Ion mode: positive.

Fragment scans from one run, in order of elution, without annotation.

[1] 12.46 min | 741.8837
150.1309	44
158.9690	25
194.0977	23
226.9538	98
227.9591	30
265.9687	76
268.9470	37
333.9572	26
336.9315	100
362.9312	81
365.9437	23
381.2942	26
401.9396	46
404.9225	67
432.9321	26
446.8986	24
600.8530	24
739.5917	24

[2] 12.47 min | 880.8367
106.9698	34
242.9304	32
404.9192	33
430.9174	48
472.9062	30
476.9558	33
537.9240	33
540.8910	32
605.9064	63
608.8845	37
610.9175	47
634.8815	34
635.8679	37
676.8735	100
681.0517	34
753.3318	30
760.3070	40
817.7431	31

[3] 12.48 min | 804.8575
105.1171	35
158.9665	30
181.0840	32
200.9587	30
226.9542	100
270.9948	29
336.9338	35
346.9836	33
348.9995	29
361.2630	32
362.9265	75
395.0602	30
430.9182	46
466.8309	34
540.9052	31
597.0101	29
634.9023	49
669.1818	33

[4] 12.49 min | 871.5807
197.9737	14
201.1139	16
216.9364	14
226.9576	100
295.9478	13
325.9336	14
336.9296	24
362.9314	47
392.2213	16
430.9201	23
441.0697	14
469.9148	14
488.9040	13
594.2728	16
601.2141	15
772.8370	14
869.8707	18
871.5912	47

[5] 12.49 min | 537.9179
129.9894	64
135.0016	21
145.9322	24
150.1309	22
158.9669	56
197.9748	22
200.9562	100
219.0992	21
226.9531	21
231.9191	21
246.9108	22
254.2922	28
262.8977	24
265.9639	57
398.8788	23
403.2709	26
475.3143	23
535.2564	22

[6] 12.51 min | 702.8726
158.9668	17
163.1551	4
177.0493	4
197.0898	4
226.9556	100
242.9366	4
294.9459	15
295.9604	5
343.3195	5
362.9308	35
363.9220	5
364.9416	4
387.3687	4
430.9153	7
447.3615	4
634.8846	4
685.8331	5
699.6141	4

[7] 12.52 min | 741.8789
129.9872	13
200.9521	59
226.9571	100
251.0844	15
265.9644	54
301.0988	13
336.9290	68
352.8880	20
362.9247	37
369.2112	15
382.2933	20
401.9429	15
404.9217	14
412.1194	13
430.9201	13
472.2214	15
602.8450	14
647.8781	13

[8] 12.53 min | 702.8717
158.9653	22
200.9571	4
226.9549	100
226.9932	5
227.9599	11
228.9734	4
255.9325	5
294.9435	23
320.9086	4
362.9306	21
366.9021	4
382.3128	4
430.9212	19
498.9112	6
499.9805	5
566.9055	4
664.8206	4
699.6352	4

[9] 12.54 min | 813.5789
150.1298	100
151.1344	20
158.9652	20
159.9703	12
200.9544	22
226.9530	21
265.9666	20
297.1473	11
333.9485	13
336.9264	49
362.9355	20
381.3051	11
404.9189	17
427.2406	11
430.9243	12
472.9099	17
795.8950	11
813.5671	19

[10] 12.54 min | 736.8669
129.9850	23
158.9659	36
226.9562	100
265.9560	19
294.9466	36
312.0505	21
362.9313	33
381.2916	23
382.3128	22
430.9180	45
431.9182	20
498.9094	18
515.8803	20
531.1848	21
533.2830	22
556.8996	23
573.1776	19
702.8657	31

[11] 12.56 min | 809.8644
135.1034	19
150.1280	71
151.1322	22
226.9549	100
265.9657	32
401.9412	47
404.9248	27
469.9319	46
469.9752	20
472.9065	27
540.8957	64
605.9042	24
676.8942	22
677.8613	22
678.8565	19
687.5019	21
733.3052	26
740.0302	21

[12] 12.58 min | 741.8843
132.9881	19
135.0020	42
200.9535	32
226.9531	93
227.9537	19
245.9267	22
265.9708	80
266.9630	21
268.9590	21
315.0071	19
319.2067	19
330.9469	20
336.9317	100
343.1683	20
404.9207	44
438.2029	19
472.9049	22
736.8232	19

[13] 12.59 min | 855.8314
123.0462	39
158.9651	50
226.9566	100
227.9552	31
265.1387	33
293.1470	31
294.9471	33
310.1830	32
362.9331	88
430.9101	61
446.8978	46
447.9182	48
608.8752	29
651.8708	33
698.7932	29
771.8746	46
852.8331	29
853.5983	33

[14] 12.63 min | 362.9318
90.9762	22
150.1239	13
158.9650	100
159.9678	14
180.0623	17
226.9539	49
230.0558	25
231.0712	19
243.0638	17
263.1366	11
283.1477	16
295.0959	14
326.2354	4
332.2298	17
347.2134	15
361.1949	18
361.2365	18

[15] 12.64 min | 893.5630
158.9676	27
226.9551	100
265.9657	28
270.9777	30
362.9297	29
362.9558	28
466.2248	28
540.8839	40
608.8829	29
623.1700	33
625.8944	31
673.9033	29
692.8456	29
743.3364	32
758.9083	36
761.8223	27
832.7964	31
893.5672	45

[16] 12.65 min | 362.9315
90.9785	18
158.9650	100
159.0253	4
193.0870	20
226.9550	61
230.0648	17
231.0682	12
240.0665	21
295.0925	12
324.1467	6
324.2256	20
325.3015	12
335.1600	14
341.1362	13
344.2457	5
360.3595	18
361.1646	18
361.2668	24

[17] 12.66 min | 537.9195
129.9889	55
140.9626	22
158.9675	39
161.0217	23
177.0838	25
197.9791	54
200.9543	100
218.0399	20
226.9527	36
242.9366	27
254.2891	20
265.9614	48
268.2914	25
286.3380	33
330.8854	20
377.1974	21
535.3347	21
536.3344	21

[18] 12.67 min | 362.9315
90.9752	9
158.9124	9
158.9673	100
159.9754	14
162.0512	14
179.8354	1
193.0870	13
212.0601	6
226.9530	22
232.0191	12
305.1632	11
307.1236	9
320.1318	9
324.3618	14
330.1762	9
339.7115	10
361.2743	11

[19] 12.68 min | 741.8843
129.9904	47
158.9667	55
200.9548	93
226.9555	100
242.9335	55
265.9627	89
336.9323	80
362.9321	78
401.9495	52
404.9268	45
430.9238	34
469.9271	44
472.9049	32
491.9098	34
583.8857	31
605.9421	34
675.2989	33
739.7054	30

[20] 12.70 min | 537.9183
129.9887	61
132.9927	20
158.9650	38
200.9564	100
216.9276	19
226.9508	67
226.9932	20
231.1317	18
265.9737	34
281.3055	21
282.3173	30
283.3252	17
294.9455	18
300.9330	17
354.0742	17
358.2281	16
497.0211	18
506.3061	17

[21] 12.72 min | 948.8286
174.9424	23
200.9502	36
226.9527	100
323.0154	24
362.9317	34
435.1711	23
498.9062	30
540.8929	32
605.8882	36
608.8770	34
609.8872	23
676.8704	70
704.3281	23
723.8453	25
809.8748	29
811.2001	26
812.8461	26
878.8863	23

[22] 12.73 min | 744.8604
226.9535	100
242.9273	28
265.9641	21
270.9797	27
294.9432	22
333.9426	19
336.9345	20
362.9318	24
404.9185	26
430.9218	31
469.9236	23
470.0054	17
472.9079	27
537.9213	20
540.8982	53
610.9099	18
630.6994	17
685.1348	21

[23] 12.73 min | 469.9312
129.9876	81
130.0553	8
132.9904	23
150.1260	17
158.9660	39
172.1137	20
173.0785	22
177.0943	26
197.9726	20
200.9527	100
226.9482	5
265.9654	18
273.1771	19
308.9050	17
412.1679	25
434.3578	24
467.3255	17
468.3759	9

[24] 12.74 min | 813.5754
135.0039	6
150.1289	26
151.1299	11
200.9498	9
226.9540	25
336.9286	20
353.0899	5
404.9199	10
406.9706	6
407.9042	6
410.8598	6
430.9192	6
472.9003	19
474.9508	6
534.2643	6
535.2775	35
655.0658	6
813.5798	100

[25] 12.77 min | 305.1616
91.0549	27
212.2411	69
213.2471	27
218.1075	35
263.1818	29
305.1621	100

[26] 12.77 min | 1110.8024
158.9632	26
159.9729	21
222.1468	21
226.9538	100
244.9352	24
430.9178	21
475.9480	32
498.9110	25
566.8997	21
634.8785	25
695.3463	22
702.8743	46
703.8634	27
770.8570	55
836.5759	26
838.8419	27
962.7453	22
975.8464	22

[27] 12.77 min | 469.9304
107.9704	35
128.9524	37
129.9909	97
130.9944	30
137.0558	30
158.9660	86
172.1163	27
189.1280	29
198.9803	30
200.9544	100
219.0373	27
244.8916	28
264.1836	31
265.9601	27
295.0959	30
363.8246	29
403.2669	29
468.0959	25

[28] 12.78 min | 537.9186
129.9888	93
150.1338	39
162.9442	34
170.1922	32
200.9540	100
201.9587	33
232.9324	37
252.8883	45
265.0253	39
265.9649	81
282.2843	42
282.3178	55
283.2950	32
284.8850	36
302.2187	32
336.9221	33
397.1873	39
535.3149	36

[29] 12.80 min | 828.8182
184.0797	35
218.9283	44
226.9573	89
265.9657	52
352.9013	100
354.8985	68
362.9253	36
420.8938	72
430.9206	99
434.8972	39
469.9297	55
488.9009	36
556.8918	36
603.3924	42
635.8779	40
685.9164	39
745.8887	36
763.8176	38

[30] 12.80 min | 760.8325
135.0071	41
158.9652	73
200.9530	59
216.0491	35
216.9364	42
226.9541	100
286.9074	39
315.0106	38
352.9023	45
362.9332	53
404.9260	36
417.9415	40
420.8813	58
430.9140	37
456.9933	45
463.2045	43
476.8732	39
541.8933	43
